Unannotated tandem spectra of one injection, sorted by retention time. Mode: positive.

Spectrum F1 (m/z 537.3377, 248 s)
mz = 537.3384 535.3203 519.3246 517.3072 451.2752 421.2521 420.2148 419.1985 411.7339 403.1878 385.2536 350.1991 274.1498 247.1706 228.0286 227.1281 208.1086 177.0666 155.1061 151.1176 149.0974 137.0578 123.0790 120.0827 109.1048 107.0841 95.0899 93.0714
Rel. Int. = 1.00 0.55 0.12 0.08 0.12 0.08 0.08 0.08 0.07 0.07 0.08 0.07 0.07 0.10 0.09 0.09 0.12 0.08 0.07 0.09 0.13 0.11 0.10 0.08 0.14 0.07 0.10 0.09

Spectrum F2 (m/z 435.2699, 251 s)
mz = 435.2681 433.2543 433.2219 418.2656 417.2556 378.2305 375.2162 292.2052 291.1929 269.0498 250.1698 235.1391 233.1111 227.1368 227.1098 224.1663 217.1584 193.1214 183.1047 167.0731 161.0501 146.0565 135.1235 135.0749 125.0920 108.0569 107.0882 93.0684
Rel. Int. = 1.00 0.10 0.09 0.09 0.30 0.09 0.06 0.06 0.12 0.06 0.06 0.06 0.06 0.08 0.06 0.06 0.06 0.06 0.06 0.11 0.09 0.06 0.06 0.06 0.09 0.06 0.06 0.06

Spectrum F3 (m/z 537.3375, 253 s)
mz = 537.3368 535.3215 522.2518 519.3200 517.3174 461.2803 433.2594 419.2464 406.2368 393.2374 303.0883 295.0669 293.0998 289.1819 285.0248 273.1814 267.1572 267.1196 257.0644 223.1716 193.1239 184.0717 182.1239 177.1356 161.0712 153.1054 125.0608 95.0511
Rel. Int. = 1.00 0.63 0.08 0.12 0.12 0.08 0.10 0.18 0.10 0.12 0.09 0.13 0.09 0.10 0.08 0.09 0.09 0.09 0.09 0.10 0.08 0.09 0.08 0.09 0.08 0.11 0.13 0.08

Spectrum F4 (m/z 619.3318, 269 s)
mz = 558.0154 541.0116 540.0045 478.9782 477.9886 475.9938 455.9857 415.9732 413.9771 393.9696 351.9537 349.9666 333.9495 331.9555 316.9403 290.9268 289.9417 274.9312 269.9375 267.9392 267.1226 245.9379 227.1096 204.9747 185.9472 181.0476 159.0931 87.9003
Rel. Int. = 0.32 0.07 1.00 0.12 0.40 0.19 0.19 0.17 0.20 0.42 0.16 0.10 0.06 0.14 0.07 0.10 0.11 0.09 0.07 0.07 0.06 0.07 0.07 0.06 0.09 0.08 0.06 0.06

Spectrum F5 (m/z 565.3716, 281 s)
mz = 565.3685 563.3738 562.3247 513.3068 458.1719 449.2919 447.2797 423.2648 393.8893 365.1658 363.2300 355.1021 351.1801 315.1249 309.1643 291.1563 275.1731 251.1211 237.1185 229.1613 227.1609 217.0939 216.1472 177.0489 145.0643 111.0795 107.0903 91.0537
Rel. Int. = 1.00 0.77 0.09 0.10 0.07 0.12 0.11 0.07 0.09 0.07 0.08 0.07 0.07 0.09 0.08 0.07 0.07 0.17 0.07 0.08 0.07 0.07 0.07 0.10 0.07 0.08 0.07 0.07

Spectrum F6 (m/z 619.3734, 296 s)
mz = 619.3773 617.3639 559.0292 558.0187 541.0027 540.0051 478.9727 477.9920 475.9921 455.9884 415.9706 413.9780 393.9686 373.9615 371.9718 353.9520 352.9394 351.9560 333.0018 331.9555 315.1844 292.9266 289.9421 287.9466 271.1664 269.9374 227.1261 204.9716
Rel. Int. = 0.15 0.12 0.11 0.34 0.13 1.00 0.09 0.60 0.33 0.27 0.31 0.18 0.27 0.18 0.09 0.08 0.12 0.09 0.08 0.25 0.08 0.17 0.11 0.08 0.09 0.15 0.08 0.10

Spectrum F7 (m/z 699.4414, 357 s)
mz = 699.4422 697.4118 657.3805 632.3553 605.4203 494.3282 481.2987 443.2483 434.2176 432.4433 417.1221 399.0442 371.2417 353.2193 313.1374 307.2136 279.0751 254.1830 221.0758 209.1258 209.0797 184.0737 177.1436 165.1251 155.1096 111.0438 103.0488 89.0619
Rel. Int. = 1.00 0.08 0.08 0.08 0.14 0.08 0.07 0.15 0.07 0.08 0.08 0.09 0.08 0.09 0.09 0.08 0.08 0.08 0.07 0.08 0.09 0.13 0.09 0.08 0.08 0.07 0.09 0.07

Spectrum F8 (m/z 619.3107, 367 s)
mz = 619.3117 617.4308 606.9653 558.0189 541.0076 540.0045 477.9898 475.9954 457.9814 455.9846 415.9700 413.9757 395.9661 393.9709 391.9789 357.2330 351.9652 333.9427 331.9551 329.9565 288.9364 227.1256 212.9192 195.0966 185.9567 171.1128 170.9695 167.9948
Rel. Int. = 0.54 0.09 0.07 0.35 0.08 1.00 0.43 0.15 0.12 0.20 0.08 0.16 0.12 0.21 0.08 0.08 0.14 0.08 0.19 0.09 0.09 0.07 0.08 0.07 0.10 0.07 0.07 0.08

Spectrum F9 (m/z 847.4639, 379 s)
mz = 847.4615 832.4601 771.3835 751.5294 689.3467 685.3975 659.3527 592.2267 591.2110 579.3506 575.3026 559.4171 518.3228 499.2278 484.3727 430.1813 356.0823 314.2766 295.1080 291.1190 283.2701 254.1167 253.1366 246.1268 227.1254 196.0380 184.0722 108.0963
Rel. Int. = 1.00 0.05 0.11 0.05 0.08 0.06 0.13 0.09 0.06 0.06 0.07 0.07 0.08 0.06 0.06 0.06 0.07 0.05 0.07 0.07 0.06 0.08 0.05 0.05 0.12 0.08 0.07 0.08

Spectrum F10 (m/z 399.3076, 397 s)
mz = 399.3083 397.1420 362.2977 352.1848 309.2785 297.2363 215.0215 194.0917 151.1197 123.0822 121.9976 111.0438 82.9464
Rel. Int. = 1.00 0.05 0.05 0.08 0.21 0.07 0.05 0.06 0.05 0.07 0.06 0.06 0.06

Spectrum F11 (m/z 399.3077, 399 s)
mz = 399.3075 319.2635 310.2823 309.2812 309.2514 228.1495 213.1101 201.1597 199.0616 137.1311 93.0676 83.0477
Rel. Int. = 1.00 0.05 0.12 0.28 0.07 0.05 0.06 0.05 0.05 0.04 0.07 0.05

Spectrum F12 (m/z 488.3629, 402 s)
mz = 488.3624 407.7311 346.1413 305.1748 283.1617 230.1298 185.1327 145.0738 141.1285 133.1009 111.0773
Rel. Int. = 1.00 0.06 0.06 0.06 0.07 0.07 0.06 0.07 0.07 0.07 0.08

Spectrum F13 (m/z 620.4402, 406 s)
mz = 620.4405 559.0211 558.0186 540.9985 540.0044 478.9955 477.9886 475.9927 457.9716 455.9843 443.2354 416.9726 415.9736 413.9778 393.9703 373.9670 353.9537 351.9545 333.9512 331.9504 311.9559 309.9503 291.9378 289.9400 248.9805 248.0101 232.9389 197.1185
Rel. Int. = 0.92 0.09 0.52 0.21 1.00 0.11 0.55 0.28 0.12 0.09 0.09 0.09 0.20 0.13 0.40 0.15 0.09 0.19 0.13 0.12 0.13 0.11 0.10 0.11 0.11 0.10 0.09 0.10

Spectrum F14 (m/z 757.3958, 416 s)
mz = 757.3918 617.3660 612.3834 509.3525 493.3054 459.2633 441.2486 427.2303 391.0799 371.1588 369.1913 362.2449 358.1178 357.1531 353.1581 339.1409 279.1114 270.2367 241.1501 231.1066 229.1460 229.1188 213.1128 169.0997 167.0310 151.1176 124.0916 107.0140
Rel. Int. = 1.00 0.06 0.05 0.06 0.08 0.06 0.11 0.12 0.05 0.08 0.06 0.06 0.05 0.09 0.08 0.17 0.05 0.05 0.07 0.05 0.06 0.06 0.06 0.06 0.11 0.07 0.05 0.05

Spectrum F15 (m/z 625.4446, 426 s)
mz = 623.0289 622.9437 622.0286 558.0179 541.0067 540.0674 540.0104 477.9837 477.0065 475.9958 438.3438 437.3366 415.9725 415.0706 409.3414 393.9695 381.2655 380.2397 329.9547 327.1649 289.9525 274.9309 255.1732 213.0287 137.0961 133.0851 121.1005 91.0556
Rel. Int. = 0.36 0.06 1.00 0.09 0.07 0.05 0.19 0.07 0.04 0.09 0.04 0.04 0.04 0.04 0.04 0.12 0.04 0.04 0.04 0.05 0.04 0.05 0.05 0.04 0.04 0.04 0.04 0.04

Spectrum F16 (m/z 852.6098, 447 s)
mz = 852.6098 849.6203 849.5739 738.4629 575.5079 435.2718 418.8732 288.1671 285.0116 263.2122 239.2881 232.1921 197.0768 187.1435 91.0538
Rel. Int. = 1.00 0.04 0.06 0.06 0.04 0.05 0.06 0.05 0.06 0.05 0.05 0.07 0.06 0.07 0.07

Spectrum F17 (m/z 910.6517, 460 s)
mz = 910.6495 908.5153 907.4501 707.8493 549.3361 397.1212 377.3020 377.2672 259.2050 222.0812 198.1152 196.1054 189.1293 174.1585 170.0491 161.0915 110.1099
Rel. Int. = 1.00 0.04 0.04 0.05 0.06 0.06 0.07 0.06 0.07 0.08 0.06 0.05 0.06 0.06 0.07 0.06 0.07

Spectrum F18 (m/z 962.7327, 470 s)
mz = 962.7347 890.1824 732.4404 587.5527 481.2827 481.2347 467.2575 431.2678 424.1346 409.2809 385.1131 355.1770 293.1884 292.8611 291.2127 289.2329 271.1215 235.1294 231.1946 175.1297 174.1752 173.1529 157.1191 144.9395 117.0895 115.1121 115.0850 87.0455
Rel. Int. = 0.47 0.07 0.07 0.06 0.08 0.08 0.09 0.08 0.07 0.07 0.08 0.07 0.09 0.07 0.06 0.13 0.10 0.08 0.36 0.10 0.12 1.00 0.07 0.10 0.19 0.17 0.08 0.11

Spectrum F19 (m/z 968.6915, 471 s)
mz = 968.6920 966.5947 859.4488 827.5814 668.4156 597.3311 587.5471 469.2694 467.2532 451.1733 443.2439 357.1999 353.1495 309.1363 208.1075 179.1050 157.0851 97.0634
Rel. Int. = 1.00 0.04 0.06 0.05 0.06 0.04 0.07 0.04 0.06 0.04 0.06 0.05 0.06 0.06 0.06 0.06 0.07 0.06

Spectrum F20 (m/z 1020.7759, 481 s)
mz = 1020.7719 924.7721 792.8030 716.5111 581.7311 578.5375 537.3779 455.2146 397.2167 349.2620 317.8776 290.2399 284.1349 259.2180 233.1764 231.1949 183.1010 177.1464 175.1316 174.1588 173.1529 173.1090 157.1278 151.1419 137.0552 117.0901 115.1095 87.0439
Rel. Int. = 0.37 0.08 0.09 0.08 0.08 0.07 0.08 0.08 0.10 0.09 0.09 0.13 0.12 0.09 0.09 0.46 0.08 0.09 0.14 0.10 1.00 0.08 0.09 0.08 0.08 0.31 0.47 0.07

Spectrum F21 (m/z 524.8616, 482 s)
mz = 524.8597 523.2896 522.5938 522.5366 505.3411 486.3470 429.2683 421.3383 389.2463 369.2530 351.1764 335.1830 301.1321 298.3445 277.1853 247.0555 231.2007 227.2390 223.1032 207.1061 195.0850 192.0158 181.0800 173.1546 117.0879 115.1138 95.0861 88.0574
Rel. Int. = 1.00 0.06 0.16 0.09 0.08 0.06 0.06 0.10 0.06 0.12 0.10 0.06 0.10 0.07 0.10 0.08 0.11 0.09 0.10 0.09 0.09 0.11 0.09 0.23 0.10 0.13 0.10 0.13

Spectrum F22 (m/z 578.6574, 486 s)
mz = 578.6594 519.3670 516.4794 491.2340 448.2995 407.2373 403.2884 389.2397 383.3562 331.1938 326.3768 267.1198 236.1537 215.1180 209.0798 184.8936 181.0855 175.1324 123.0426 115.0701 109.1029 87.0464
Rel. Int. = 1.00 0.05 0.09 0.07 0.05 0.07 0.07 0.09 0.06 0.07 0.07 0.09 0.09 0.07 0.07 0.07 0.07 0.07 0.09 0.06 0.07 0.06

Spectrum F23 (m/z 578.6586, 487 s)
mz = 578.6592 576.3940 575.4105 511.3243 505.3543 298.3537 248.1710 233.0884 229.1556 179.1720 165.0896 164.9223 97.0989
Rel. Int. = 1.00 0.07 0.05 0.09 0.07 0.07 0.07 0.07 0.07 0.09 0.09 0.08 0.07

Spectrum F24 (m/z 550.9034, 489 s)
mz = 549.3736 543.3767 503.3541 489.3634 487.3346 469.2713 450.3294 448.2948 389.2498 387.2477 384.0370 369.2517 298.3505 295.1363 291.1264 279.1374 268.9930 233.1760 211.0926 193.0885 126.0542 123.0416 117.0792 115.1162 99.0891 87.0457
Rel. Int. = 1.00 0.34 0.36 0.23 0.30 0.31 0.28 0.31 0.25 0.23 0.23 0.23 0.32 0.23 0.27 0.40 0.23 0.23 0.23 0.33 0.30 0.41 0.66 0.29 0.32 0.28

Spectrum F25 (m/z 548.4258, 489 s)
mz = 545.3603 543.3956 489.2770 389.2492 341.3071 315.1535 311.2169 298.3431 245.1062 236.1297 227.1254 223.0680 210.0921 203.0063 181.0819 175.1298 173.1531 161.1146 155.1819 154.0874 133.0876 125.0952 117.0925 115.1119 115.0778 109.0989 107.0844 101.0653
Rel. Int. = 0.37 0.42 0.58 0.63 0.75 0.51 0.53 0.59 0.59 0.51 1.00 0.56 0.56 0.56 0.37 0.37 0.83 0.53 0.63 0.53 0.63 0.97 0.76 0.51 0.54 0.73 0.66 0.51

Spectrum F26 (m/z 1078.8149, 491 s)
mz = 1078.8176 1076.3147 934.2383 751.4154 741.9794 563.2535 511.2835 413.8508 407.2977 389.2516 351.1768 347.2821 324.9359 291.2208 289.2357 233.1732 232.1945 231.1939 200.9537 175.1283 174.1544 173.1537 157.1207 117.0918 116.1093 115.1120
Rel. Int. = 0.46 0.08 0.12 0.12 0.08 0.08 0.08 0.09 0.10 0.08 0.09 0.10 0.10 0.05 0.09 0.07 0.12 0.40 0.09 0.06 0.11 1.00 0.07 0.48 0.10 0.34

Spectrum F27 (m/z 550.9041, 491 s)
mz = 549.3815 548.3992 487.3189 447.2927 446.3108 442.8670 429.2784 371.2366 370.2595 369.2590 343.1914 333.1973 313.2019 298.3467 235.2029 231.1884 175.1323 174.1565 173.1577 117.0917 115.1095 97.1027
Rel. Int. = 0.73 0.38 0.64 0.38 0.32 0.32 0.56 0.36 0.36 0.32 0.30 0.33 0.30 1.00 0.29 0.30 0.37 0.31 0.50 0.39 0.48 0.38

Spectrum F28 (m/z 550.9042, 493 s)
mz = 548.9163 505.3247 503.3173 487.3208 447.2967 437.2816 427.3004 409.2224 389.2514 387.2854 383.2008 381.1142 371.2457 369.2653 311.2177 277.1424 262.3147 249.1505 239.1285 199.1537 176.1432 175.0427 173.1535 157.1177 121.0734 117.0925 115.1110 86.9917
Rel. Int. = 0.49 0.62 0.49 0.78 0.69 0.47 0.99 0.51 0.57 0.60 0.53 0.63 0.99 0.54 0.94 0.50 0.60 0.59 0.56 0.47 0.46 0.51 0.85 0.47 0.46 1.00 0.88 0.54

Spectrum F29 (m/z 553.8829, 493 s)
mz = 553.8841 551.6291 551.3902 551.2542 550.6246 505.3215 503.2949 493.2804 487.3247 429.2924 389.2435 369.2746 321.2345 299.3529 269.1331 268.9619 268.1166 263.1831 237.7355 237.1217 231.0131 223.0932 200.0034 182.8951 173.1498 151.0737 133.0840 107.0883
Rel. Int. = 1.00 0.71 0.36 0.12 0.82 0.14 0.16 0.14 0.13 0.18 0.16 0.14 0.16 0.14 0.15 0.15 0.15 0.17 0.15 0.16 0.16 0.14 0.16 0.12 0.21 0.20 0.15 0.16

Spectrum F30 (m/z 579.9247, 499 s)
mz = 577.4122 545.3588 543.3806 521.2786 503.3492 447.3002 445.3137 427.2453 387.2781 369.2613 312.2219 298.3453 244.1713 231.2008 192.0987 176.0947 173.1539 164.9203 149.0975 121.0712 117.0901 115.1110 113.0591 108.0839
Rel. Int. = 0.17 0.20 0.26 0.18 0.25 0.33 0.19 0.19 0.17 0.22 0.18 0.21 0.22 0.20 0.17 0.22 1.00 0.20 0.24 0.20 0.77 0.63 0.17 0.18

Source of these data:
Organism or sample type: Homo sapiens
Mass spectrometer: maXis
Method: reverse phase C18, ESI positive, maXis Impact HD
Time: clinic visit
Material: face skin swab
Extract: methanol 100%
Side: Right
Treatment: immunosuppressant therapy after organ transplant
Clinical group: transplant recipients, chronic illness
Study: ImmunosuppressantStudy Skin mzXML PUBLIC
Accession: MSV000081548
